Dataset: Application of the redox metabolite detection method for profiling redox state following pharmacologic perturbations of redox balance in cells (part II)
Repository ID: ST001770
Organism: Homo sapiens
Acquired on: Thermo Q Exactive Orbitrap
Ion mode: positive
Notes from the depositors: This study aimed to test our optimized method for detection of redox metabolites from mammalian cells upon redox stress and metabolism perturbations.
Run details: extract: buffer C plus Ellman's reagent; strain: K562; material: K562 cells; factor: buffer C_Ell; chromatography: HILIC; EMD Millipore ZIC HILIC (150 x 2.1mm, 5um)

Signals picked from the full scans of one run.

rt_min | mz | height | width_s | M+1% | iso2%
1.72 | 702.506 | 3.5e5 | 9 | - | -
1.72 | 364.341 | 3.5e5 | 13 | - | -
1.72 | 78.278 | 3.2e5 | 17 | - | -
1.72 | 89.952 | 3.0e5 | 11 | - | -
1.72 | 83.067 | 2.6e5 | 11 | - | -
1.72 | 81.729 | 2.3e5 | 11 | - | -
1.72 | 183.137 | 2.3e5 | 11 | - | -
1.75 | 78.502 | 9.8e5 | 17 | - | -
1.75 | 78.173 | 8.6e5 | 19 | - | -
1.75 | 326.304 | 7.9e5 | 13 | - | -
1.75 | 451.353 | 6.8e5 | 11 | - | -
1.75 | 812.669 | 6.7e5 | 23 | - | -
1.75 | 728.520 | 6.2e5 | 8 | - | -
1.75 | 842.658 | 5.3e5 | 19 | - | -
1.75 | 79.841 | 3.5e5 | 15 | - | -
1.75 | 79.840 | 3.1e5 | 21 | - | -
1.75 | 83.066 | 2.7e5 | 17 | - | -
1.75 | 77.950 | 2.5e5 | 17 | - | -
1.79 | 304.174 | 1.0e6 | 13 | - | -
1.79 | 78.174 | 1.0e6 | 23 | - | -
1.79 | 731.604 | 1.0e6 | 28 | - | -
1.79 | 82.955 | 5.1e5 | 21 | - | -
1.79 | 775.637 | 4.6e5 | 21 | - | -
1.79 | 723.537 | 4.2e5 | 8 | - | -
1.79 | 82.954 | 3.6e5 | 19 | - | -
1.79 | 691.510 | 3.5e5 | 8 | - | -
1.79 | 674.508 | 3.0e5 | 8 | - | -
1.79 | 77.949 | 3.0e5 | 17 | - | -
1.82 | 316.320 | 9.6e5 | 17 | - | -
1.82 | 816.639 | 9.0e5 | 23 | - | -
1.82 | 456.052 | 8.0e5 | 11 | - | -
1.82 | 409.178 | 7.8e5 | 8 | - | -
1.82 | 459.992 | 7.5e5 | 8 | - | -
1.82 | 524.297 | 7.1e5 | 13 | - | -
1.82 | 342.299 | 6.9e5 | 13 | - | -
1.82 | 332.206 | 6.8e5 | 11 | - | -
1.82 | 502.039 | 6.6e5 | 11 | - | -
1.82 | 425.009 | 6.1e5 | 8 | - | -
1.82 | 360.179 | 4.9e5 | 8 | - | -
1.82 | 737.582 | 4.4e5 | 19 | - | -
1.82 | 791.622 | 4.3e5 | 19 | - | -
1.82 | 78.286 | 4.2e5 | 19 | - | -
1.82 | 340.283 | 3.9e5 | 15 | - | -
1.82 | 78.284 | 3.0e5 | 17 | - | -
1.86 | 774.632 | 9.7e5 | 26 | - | -
1.86 | 570.354 | 9.4e5 | 13 | - | -
1.86 | 508.375 | 9.3e5 | 13 | 23 | -
1.86 | 550.386 | 8.1e5 | 13 | 45 | -
1.86 | 785.648 | 7.6e5 | 21 | - | -
1.86 | 345.273 | 6.6e5 | 11 | - | -
1.86 | 356.351 | 6.5e5 | 17 | - | -
1.86 | 369.350 | 5.8e5 | 17 | - | -
1.86 | 546.354 | 4.9e5 | 11 | - | -
1.86 | 508.339 | 4.8e5 | 17 | - | -
1.86 | 356.242 | 3.7e5 | 8 | - | -
1.86 | 249.184 | 3.7e5 | 17 | - | -
1.86 | 651.441 | 3.3e5 | 13 | - | -
1.86 | 237.184 | 3.3e5 | 11 | - | -
1.86 | 185.164 | 3.0e5 | 17 | - | -
1.86 | 765.523 | 3.0e5 | 11 | - | -
1.86 | 382.294 | 2.7e5 | 8 | - | -
1.86 | 677.549 | 2.7e5 | 11 | - | -
1.89 | 643.224 | 8.1e5 | 13 | - | -
1.89 | 466.328 | 7.8e5 | 15 | - | -
1.89 | 330.336 | 7.5e5 | 19 | - | -
1.89 | 544.339 | 7.3e5 | 15 | - | -
1.89 | 510.355 | 7.0e5 | 15 | - | -
1.89 | 163.075 | 6.5e5 | 8 | - | -
1.89 | 568.338 | 6.2e5 | 17 | 47 | -
1.89 | 365.062 | 5.4e5 | 8 | - | -
1.89 | 464.312 | 4.7e5 | 17 | - | -
1.89 | 159.149 | 2.2e5 | 13 | - | -
1.89 | 141.138 | 2.2e5 | 8 | - | -
1.89 | 308.206 | 1.5e5 | 4 | - | -
1.93 | 454.292 | 9.7e5 | 17 | - | -
1.93 | 209.153 | 7.6e5 | 11 | - | -
1.93 | 510.391 | 6.1e5 | 11 | - | -
1.93 | 273.253 | 5.8e5 | 8 | - | -
1.93 | 302.304 | 4.3e5 | 8 | - | -
1.93 | 358.367 | 4.2e5 | 11 | - | -
1.93 | 481.347 | 4.1e5 | 8 | - | -
1.96 | 464.282 | 5.4e5 | 8 | - | -
1.96 | 583.253 | 4.2e5 | 11 | - | -
1.96 | 714.260 | 4.1e5 | 11 | - | -
1.96 | 564.357 | 4.1e5 | 13 | - | -
1.96 | 517.329 | 3.6e5 | 13 | - | -
2.00 | 494.140 | 1.1e6 | 8 | - | -
2.00 | 91.052 | 1.0e6 | 11 | - | -
2.00 | 468.307 | 9.8e5 | 17 | - | -
2.00 | 480.344 | 9.7e5 | 19 | - | -
2.00 | 217.064 | 7.4e5 | 6 | - | -
2.00 | 438.168 | 7.2e5 | 11 | - | -
2.00 | 371.326 | 6.7e5 | 15 | - | -
2.00 | 83.775 | 6.5e5 | 11 | - | -
2.00 | 274.273 | 5.8e5 | 23 | - | -
2.00 | 518.321 | 5.8e5 | 11 | - | -
2.00 | 125.090 | 5.7e5 | 26 | - | -
2.00 | 814.684 | 4.9e5 | 23 | - | -
2.00 | 120.081 | 4.6e5 | 11 | - | -
2.00 | 300.289 | 4.6e5 | 28 | - | -
2.00 | 177.067 | 4.6e5 | 8 | - | -
2.00 | 798.537 | 3.7e5 | 8 | - | -
2.00 | 241.169 | 3.5e5 | 15 | - | -
2.03 | 476.305 | 1.1e6 | 11 | - | -
2.03 | 161.039 | 7.0e5 | 8 | - | -
2.03 | 432.310 | 7.0e5 | 15 | - | -
2.03 | 163.042 | 6.7e5 | 11 | - | -
2.03 | 220.133 | 5.7e5 | 11 | - | -
2.03 | 393.157 | 5.1e5 | 8 | - | -
2.03 | 95.040 | 5.0e5 | 11 | - | -
2.03 | 163.132 | 2.7e5 | 11 | - | -
2.07 | 347.036 | 6.7e5 | 9 | - | -
2.07 | 450.320 | 6.7e5 | 13 | - | -
2.09 | 308.169 | 2.2e5 | 9 | - | -
2.11 | 226.180 | 9.2e5 | 9 | - | -
2.11 | 244.190 | 6.8e5 | 9 | - | -
2.11 | 495.378 | 5.7e5 | 11 | - | -
2.11 | 289.247 | 3.9e5 | 9 | - | -
2.11 | 339.344 | 2.1e5 | 103 | - | -
2.11 | 731.573 | 1.5e5 | 9 | - | -
2.14 | 327.200 | 5.3e5 | 9 | - | -
2.14 | 158.154 | 3.2e5 | 107 | - | -
2.14 | 459.067 | 3.0e5 | 9 | - | -
2.14 | 392.286 | 2.8e5 | 13 | - | -
2.14 | 122.096 | 2.7e5 | 56 | - | -
2.14 | 316.320 | 2.5e5 | 11 | - | -
2.18 | 464.372 | 4.8e5 | 54 | 46 | -
2.18 | 164.074 | 4.0e5 | 9 | - | -
2.18 | 333.020 | 4.0e5 | 9 | - | -
2.18 | 768.549 | 3.8e5 | 21 | - | -
2.18 | 619.162 | 3.4e5 | 24 | - | -
2.18 | 185.165 | 3.1e5 | 95 | - | -
2.18 | 437.345 | 3.0e5 | 21 | - | -
2.18 | 776.578 | 2.9e5 | 13 | - | -
2.18 | 761.657 | 2.6e5 | 22 | - | -
2.18 | 748.522 | 2.3e5 | 13 | - | -
2.18 | 775.637 | 2.2e5 | 28 | - | -
2.18 | 212.164 | 1.8e5 | 9 | - | -
2.18 | 141.138 | 1.8e5 | 56 | - | -
2.18 | 786.673 | 1.7e5 | 13 | - | -
2.18 | 158.096 | 1.6e5 | 15 | - | -
2.18 | 657.232 | 1.6e5 | 9 | - | -
2.18 | 125.000 | 1.5e5 | 26 | - | -
2.18 | 749.616 | 1.4e5 | 24 | - | -
2.18 | 730.570 | 1.4e5 | 11 | - | -
2.21 | 328.232 | 9.5e5 | 9 | - | -
2.21 | 516.008 | 5.1e5 | 9 | - | -
2.21 | 219.112 | 4.4e5 | 11 | - | -
2.21 | 396.158 | 3.5e5 | 11 | - | -
2.21 | 751.542 | 1.7e5 | 15 | - | -
2.21 | 717.589 | 1.1e5 | 9 | - | -
2.25 | 222.031 | 8.4e5 | 6 | - | -
2.25 | 196.096 | 6.3e5 | 13 | - | -
2.25 | 202.086 | 5.5e5 | 11 | - | -
2.25 | 374.170 | 5.1e5 | 9 | - | -
2.25 | 419.228 | 2.4e5 | 13 | - | -
2.25 | 116.107 | 2.4e5 | 97 | - | -
2.25 | 320.242 | 2.0e5 | 9 | - | -
2.25 | 211.180 | 1.8e5 | 30 | - | -
2.25 | 145.170 | 1.8e5 | 56 | - | -
2.25 | 142.122 | 1.2e5 | 9 | - | -
2.25 | 137.060 | 9.7e4 | 11 | - | -
2.28 | 601.268 | 1.1e6 | 9 | - | -
2.28 | 454.109 | 8.6e5 | 13 | - | -
2.28 | 550.161 | 7.7e5 | 9 | - | -
2.28 | 238.107 | 1.5e5 | 13 | - | -
2.28 | 136.075 | 1.5e5 | 9 | - | -
2.28 | 116.070 | 1.4e5 | 19 | - | -
2.28 | 532.439 | 1.2e5 | 73 | - | -
2.28 | 271.165 | 1.2e5 | 19 | - | -
2.28 | 790.569 | 1.0e5 | 15 | - | -
2.28 | 308.206 | 7.3e4 | 11 | - | -
2.32 | 274.201 | 1.6e5 | 17 | - | -
2.32 | 801.618 | 1.2e5 | 11 | - | -
2.32 | 726.559 | 1.2e5 | 28 | - | -
2.32 | 211.199 | 9.6e4 | 32 | - | -
2.36 | 360.362 | 3.2e5 | 71 | - | -
2.36 | 194.084 | 2.8e5 | 22 | - | -
2.36 | 235.169 | 1.2e5 | 26 | - | -
2.36 | 728.556 | 1.1e5 | 24 | - | -
2.36 | 529.356 | 1.1e5 | 41 | - | -
2.39 | 212.149 | 4.5e5 | 13 | - | -
2.39 | 277.198 | 3.6e5 | 137 | - | -
2.39 | 88.076 | 3.4e5 | 116 | - | -
2.39 | 296.134 | 3.1e5 | 15 | - | -
2.39 | 177.112 | 2.4e5 | 15 | - | -
2.39 | 158.117 | 1.9e5 | 24 | - | -
2.39 | 159.149 | 1.9e5 | 103 | - | -
2.39 | 245.953 | 1.5e5 | 9 | - | -
2.39 | 133.086 | 1.3e5 | 15 | - | -
2.39 | 100.112 | 1.1e5 | 28 | - | -
2.39 | 328.011 | 9.5e4 | 22 | - | -
2.39 | 147.091 | 9.1e4 | 32 | - | -
2.39 | 140.126 | 8.7e4 | 11 | - | -
2.39 | 239.066 | 8.2e4 | 11 | - | -
2.39 | 449.366 | 6.3e4 | 17 | - | -
2.39 | 749.582 | 6.2e4 | 15 | - | -
2.43 | 536.165 | 2.4e5 | 124 | - | -
2.43 | 144.048 | 1.8e5 | 9 | - | -
2.43 | 728.518 | 1.5e5 | 26 | - | -
2.43 | 238.227 | 1.3e5 | 45 | - | -
2.43 | 513.356 | 9.9e4 | 24 | - | -
2.43 | 139.086 | 9.7e4 | 11 | - | -
2.43 | 159.117 | 9.5e4 | 11 | - | -
2.43 | 344.227 | 9.3e4 | 26 | - | -
2.43 | 361.365 | 9.0e4 | 17 | - | -
2.43 | 186.112 | 8.4e4 | 13 | - | -
2.43 | 74.113 | 8.0e4 | 15 | - | -
2.43 | 663.452 | 7.7e4 | 9 | - | -
2.43 | 192.138 | 6.6e4 | 11 | - | -
2.46 | 267.144 | 3.3e5 | 19 | - | -
2.46 | 308.069 | 2.1e5 | 19 | - | -
2.46 | 227.175 | 1.9e5 | 28 | - | -
2.46 | 154.044 | 1.8e5 | 82 | - | -
2.46 | 178.086 | 1.5e5 | 17 | - | -
2.46 | 219.174 | 1.5e5 | 95 | - | -
2.46 | 204.123 | 1.5e5 | 19 | - | -
2.46 | 664.460 | 1.1e5 | 24 | - | -
2.46 | 620.435 | 1.1e5 | 41 | - | -
2.46 | 795.569 | 9.4e4 | 19 | - | -
2.46 | 325.142 | 8.9e4 | 22 | - | -
2.46 | 103.131 | 7.7e4 | 22 | - | -
2.46 | 265.179 | 6.4e4 | 9 | - | -
2.46 | 216.123 | 6.3e4 | 9 | - | -
2.50 | 127.039 | 8.9e5 | 11 | - | -
2.50 | 167.081 | 1.3e5 | 9 | - | -
2.50 | 169.133 | 1.2e5 | 19 | - | -
2.50 | 214.107 | 1.2e5 | 13 | - | -
2.50 | 186.196 | 1.0e5 | 13 | - | -
2.50 | 143.154 | 9.9e4 | 45 | - | -
2.50 | 310.310 | 5.6e4 | 11 | - | -
2.54 | 197.080 | 3.5e5 | 13 | - | -
2.54 | 181.026 | 2.9e5 | 11 | - | -
2.54 | 123.091 | 2.0e5 | 37 | - | -
2.54 | 132.102 | 1.4e5 | 67 | - | -
2.54 | 172.097 | 1.1e5 | 13 | - | -
2.54 | 125.107 | 1.0e5 | 11 | - | -
2.54 | 551.164 | 5.9e4 | 9 | - | -
2.57 | 146.165 | 1.1e6 | 30 | - | -
2.57 | 191.164 | 1.5e5 | 71 | - | -
2.57 | 182.165 | 1.1e5 | 41 | - | -
2.57 | 138.066 | 1.1e5 | 13 | - | -
2.57 | 432.387 | 9.2e4 | 11 | - | -
2.57 | 138.091 | 8.5e4 | 13 | - | -
2.57 | 172.152 | 7.2e4 | 15 | - | -
2.57 | 171.185 | 6.6e4 | 13 | - | -
2.57 | 442.036 | 6.6e4 | 11 | - | -
2.57 | 791.624 | 5.3e4 | 13 | - | -
2.61 | 332.330 | 7.9e5 | 69 | 26 | -
2.61 | 568.991 | 1.7e5 | 26 | - | -
2.61 | 402.357 | 1.6e5 | 41 | - | -
2.61 | 208.096 | 1.3e5 | 24 | - | -
2.61 | 383.399 | 9.8e4 | 15 | - | -
2.61 | 401.341 | 8.9e4 | 9 | - | -
2.61 | 801.618 | 8.3e4 | 9 | - | -
2.61 | 437.046 | 7.8e4 | 13 | - | -
2.61 | 74.079 | 6.6e4 | 19 | - | -
2.61 | 538.162 | 6.3e4 | 9 | - | -
2.61 | 324.216 | 6.3e4 | 13 | - | -
2.61 | 289.248 | 5.9e4 | 9 | - | -
2.64 | 125.071 | 2.5e5 | 19 | - | -
2.64 | 93.037 | 1.5e5 | 9 | - | -
2.64 | 179.081 | 1.3e5 | 19 | - | -
2.64 | 165.048 | 8.9e4 | 11 | - | -
2.64 | 208.016 | 7.2e4 | 11 | - | -
2.64 | 125.084 | 5.6e4 | 9 | - | -
2.68 | 196.154 | 6.4e5 | 11 | - | -
2.68 | 89.060 | 3.5e5 | 13 | - | -
2.68 | 100.076 | 1.2e5 | 26 | - | -
2.68 | 368.163 | 9.4e4 | 13 | - | -
2.68 | 377.045 | 7.2e4 | 11 | - | -
2.68 | 330.008 | 6.9e4 | 17 | - | -
2.68 | 107.070 | 6.8e4 | 9 | - | -
2.72 | 515.169 | 7.7e5 | 37 | 33 | -
2.72 | 260.185 | 6.5e5 | 19 | 11 | -
2.72 | 431.036 | 4.5e5 | 30 | 23 | -
2.72 | 170.045 | 3.0e5 | 15 | - | -
2.72 | 76.039 | 2.0e5 | 17 | - | -
2.72 | 188.055 | 2.0e5 | 19 | - | -
2.72 | 251.123 | 1.9e5 | 19 | - | -
2.72 | 760.638 | 1.7e5 | 13 | - | -
2.72 | 133.086 | 1.5e5 | 11 | - | -
2.72 | 208.169 | 1.2e5 | 80 | - | -
2.72 | 455.112 | 1.1e5 | 17 | - | -
2.72 | 74.060 | 1.1e5 | 24 | - | -
2.72 | 288.155 | 1.0e5 | 15 | - | -
2.72 | 462.146 | 9.9e4 | 30 | - | -
2.72 | 214.253 | 9.9e4 | 28 | - | -
2.72 | 238.045 | 7.8e4 | 15 | - | -
2.75 | 211.107 | 3.1e5 | 15 | - | -
2.75 | 268.175 | 1.1e5 | 11 | - | -
2.75 | 242.284 | 1.0e5 | 28 | - | -
2.75 | 219.195 | 7.9e4 | 22 | - | -
2.75 | 74.523 | 6.9e4 | 11 | - | -
2.75 | 282.221 | 6.0e4 | 9 | - | -
2.79 | 298.078 | 3.5e5 | 15 | - | -
2.79 | 296.098 | 2.6e5 | 13 | - | -
2.79 | 280.175 | 1.8e5 | 24 | - | -
2.79 | 509.184 | 1.7e5 | 15 | - | -
2.79 | 161.096 | 1.4e5 | 54 | - | -
2.79 | 181.108 | 1.4e5 | 11 | - | -
2.82 | 175.119 | 3.1e5 | 15 | - | -
2.82 | 86.060 | 2.0e5 | 11 | - | -
2.82 | 169.097 | 1.7e5 | 15 | - | -
2.82 | 217.107 | 1.4e5 | 22 | - | -
2.82 | 147.168 | 1.3e5 | 30 | - | -
2.82 | 173.201 | 9.8e4 | 19 | - | -
2.82 | 161.071 | 9.5e4 | 19 | - | -
2.82 | 488.300 | 9.0e4 | 13 | - | -
2.82 | 234.185 | 8.1e4 | 26 | - | -
2.82 | 252.997 | 7.9e4 | 24 | - | -
2.82 | 78.504 | 5.5e4 | 9 | - | -
2.86 | 187.060 | 1.1e5 | 9 | - | -
2.90 | 402.176 | 3.3e5 | 24 | - | -
2.90 | 184.181 | 2.8e5 | 114 | - | -
2.90 | 244.263 | 2.7e5 | 47 | - | -
2.90 | 426.140 | 2.0e5 | 22 | - | -
2.90 | 332.181 | 1.9e5 | 11 | - | -
2.90 | 187.126 | 1.8e5 | 97 | - | -
2.90 | 342.211 | 1.2e5 | 11 | - | -
2.90 | 480.047 | 1.1e5 | 19 | - | -
2.90 | 128.953 | 1.1e5 | 30 | - | -
2.90 | 212.055 | 1.1e5 | 11 | - | -
2.90 | 477.151 | 1.0e5 | 22 | - | -
2.90 | 188.176 | 8.3e4 | 19 | - | -
2.90 | 364.136 | 8.1e4 | 11 | - | -
2.90 | 708.510 | 7.4e4 | 9 | - | -
2.90 | 286.212 | 7.1e4 | 28 | - | -
2.93 | 339.263 | 1.1e6 | 103 | - | -
2.93 | 268.960 | 7.7e5 | 35 | - | -
2.93 | 234.076 | 5.7e5 | 67 | - | -
2.93 | 199.180 | 3.9e5 | 141 | - | -
2.93 | 178.122 | 3.4e5 | 84 | - | -
2.93 | 172.115 | 3.4e5 | 137 | - | -
2.93 | 448.362 | 3.1e5 | 95 | - | -
2.93 | 83.060 | 2.6e5 | 41 | - | -
2.93 | 74.094 | 2.2e5 | 11 | - | -
2.93 | 314.180 | 2.2e5 | 15 | - | -
2.93 | 372.065 | 1.8e5 | 82 | - | -
2.93 | 514.931 | 1.7e5 | 30 | - | -
2.93 | 72.081 | 1.7e5 | 78 | - | -
2.93 | 476.394 | 1.6e5 | 41 | - | -
2.93 | 664.461 | 1.5e5 | 9 | - | -
2.93 | 532.384 | 1.5e5 | 39 | - | -
2.93 | 265.118 | 1.4e5 | 17 | - | -
2.93 | 308.952 | 1.4e5 | 28 | - | -
2.93 | 183.149 | 1.3e5 | 41 | - | -
2.93 | 237.126 | 1.2e5 | 13 | - | -
2.93 | 632.170 | 1.2e5 | 32 | - | -
2.93 | 199.169 | 1.2e5 | 39 | - | -
2.93 | 119.090 | 1.0e5 | 11 | - | -
2.93 | 537.166 | 9.7e4 | 26 | - | -
2.93 | 225.123 | 8.7e4 | 11 | - | -
2.93 | 159.117 | 8.0e4 | 17 | - | -
2.93 | 336.325 | 6.9e4 | 9 | - | -
2.93 | 74.113 | 6.3e4 | 11 | - | -
2.97 | 425.137 | 9.8e5 | 26 | - | -
2.97 | 180.065 | 9.6e5 | 17 | 11 | -
2.97 | 155.081 | 7.4e5 | 15 | - | -
2.97 | 192.069 | 4.0e5 | 17 | - | -
2.97 | 275.105 | 2.9e5 | 19 | - | -
2.97 | 224.029 | 2.8e5 | 13 | - | -
2.97 | 358.232 | 2.3e5 | 90 | - | -
2.97 | 156.065 | 2.2e5 | 62 | - | -
2.97 | 194.084 | 2.1e5 | 71 | - | -
2.97 | 171.138 | 2.0e5 | 82 | - | -
2.97 | 279.101 | 2.0e5 | 135 | - | -
2.97 | 158.165 | 1.9e5 | 65 | - | -
2.97 | 157.170 | 1.1e5 | 13 | - | -
2.97 | 203.183 | 1.0e5 | 13 | - | -
2.97 | 118.065 | 9.1e4 | 11 | - | -
2.97 | 89.107 | 8.1e4 | 13 | - | -
3.00 | 174.055 | 9.3e5 | 13 | - | -
3.00 | 79.025 | 7.1e5 | 9 | - | -
3.00 | 105.033 | 5.5e5 | 13 | - | -
3.00 | 79.013 | 3.4e5 | 11 | - | -
3.00 | 144.065 | 3.3e5 | 22 | - | -
3.00 | 123.050 | 2.5e5 | 11 | - | -
3.00 | 272.185 | 2.4e5 | 17 | - | -
3.00 | 250.050 | 1.6e5 | 24 | - | -
3.00 | 198.127 | 1.4e5 | 82 | - | -
3.00 | 166.086 | 1.3e5 | 13 | - | -
3.00 | 134.979 | 1.2e5 | 9 | - | -
3.00 | 169.133 | 1.0e5 | 13 | - | -
3.00 | 273.253 | 7.5e4 | 15 | - | -
3.00 | 633.176 | 5.9e4 | 9 | - | -
3.04 | 190.050 | 7.7e5 | 15 | - | -
3.04 | 129.075 | 6.9e5 | 9 | - | -
3.04 | 124.052 | 6.3e5 | 9 | - | -
3.04 | 304.299 | 3.6e5 | 50 | - | -
3.04 | 247.167 | 3.5e5 | 15 | - | -
3.04 | 246.152 | 3.4e5 | 13 | - | -
3.04 | 428.274 | 3.2e5 | 105 | - | -
3.04 | 330.165 | 2.9e5 | 19 | - | -
3.04 | 85.028 | 2.6e5 | 15 | - | -
3.04 | 120.048 | 2.3e5 | 9 | - | -
3.04 | 215.139 | 2.0e5 | 24 | - | -
3.04 | 383.399 | 1.5e5 | 39 | - | -
3.04 | 560.469 | 1.5e5 | 78 | - | -
3.04 | 399.249 | 1.5e5 | 71 | - | -
